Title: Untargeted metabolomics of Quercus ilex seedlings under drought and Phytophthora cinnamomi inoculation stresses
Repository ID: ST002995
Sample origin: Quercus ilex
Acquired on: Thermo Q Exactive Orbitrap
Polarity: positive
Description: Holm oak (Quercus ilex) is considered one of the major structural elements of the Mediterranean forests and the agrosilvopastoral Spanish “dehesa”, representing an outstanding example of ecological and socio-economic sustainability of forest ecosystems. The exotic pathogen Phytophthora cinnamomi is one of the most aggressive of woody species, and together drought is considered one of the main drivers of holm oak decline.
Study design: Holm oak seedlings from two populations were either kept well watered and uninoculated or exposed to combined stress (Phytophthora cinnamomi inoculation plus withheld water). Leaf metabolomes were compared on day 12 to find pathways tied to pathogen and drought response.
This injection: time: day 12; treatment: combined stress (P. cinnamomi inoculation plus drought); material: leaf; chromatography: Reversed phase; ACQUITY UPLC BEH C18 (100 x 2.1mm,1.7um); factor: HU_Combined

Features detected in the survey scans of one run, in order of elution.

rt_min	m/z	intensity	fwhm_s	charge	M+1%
6.29	696.537	7.6e6	3	-	-
6.29	77.943	6.1e6	4	-	-
6.29	366.714	5.3e6	3	2	67
6.29	724.568	4.4e6	4	-	-
6.29	78.054	2.1e6	3	-	-
6.29	369.216	1.7e6	3	2	45
6.29	122.104	1.4e6	3	-	-
6.30	362.241	1.2e7	3	2	38
6.30	75.500	7.9e6	3	-	-
6.30	75.499	6.5e6	3	-	-
6.30	77.941	5.4e6	4	-	-
6.30	368.219	4.8e6	3	2	44
6.30	698.484	3.8e6	3	2	68
6.30	85.064	2.5e6	3	-	-
6.30	75.611	2.4e6	3	-	-
6.30	114.091	2.3e6	3	-	-
6.30	717.466	2.3e6	3	1	36
6.30	137.132	1.8e6	4	-	-
6.30	78.053	1.8e6	4	-	-
6.30	382.728	3.4e6	3	2	56
6.30	331.253	2.0e6	2	2	49
6.30	371.215	1.3e6	3	2	39
6.30	763.463	1.3e6	3	-	-
6.31	697.540	3.0e6	3	1	25
6.31	401.159	1.2e7	3	1	26
6.31	265.107	3.7e6	3	1	17
6.31	725.571	1.8e6	4	-	-
6.31	235.133	1.6e6	3	-	-
6.32	419.169	6.2e6	3	1	28
6.32	253.143	5.5e6	3	1	15
6.32	441.151	4.8e6	3	1	23
6.32	271.154	3.1e6	3	1	18
6.32	306.191	2.3e6	3	-	-
6.32	357.187	1.4e6	3	-	-
6.32	205.086	1.4e6	3	-	-
6.33	239.164	1.3e6	3	-	-
6.34	491.117	4.6e6	3	1	26
6.34	407.190	2.3e6	3	1	18
6.34	287.055	1.8e6	3	-	-
6.34	442.227	1.5e6	3	-	-
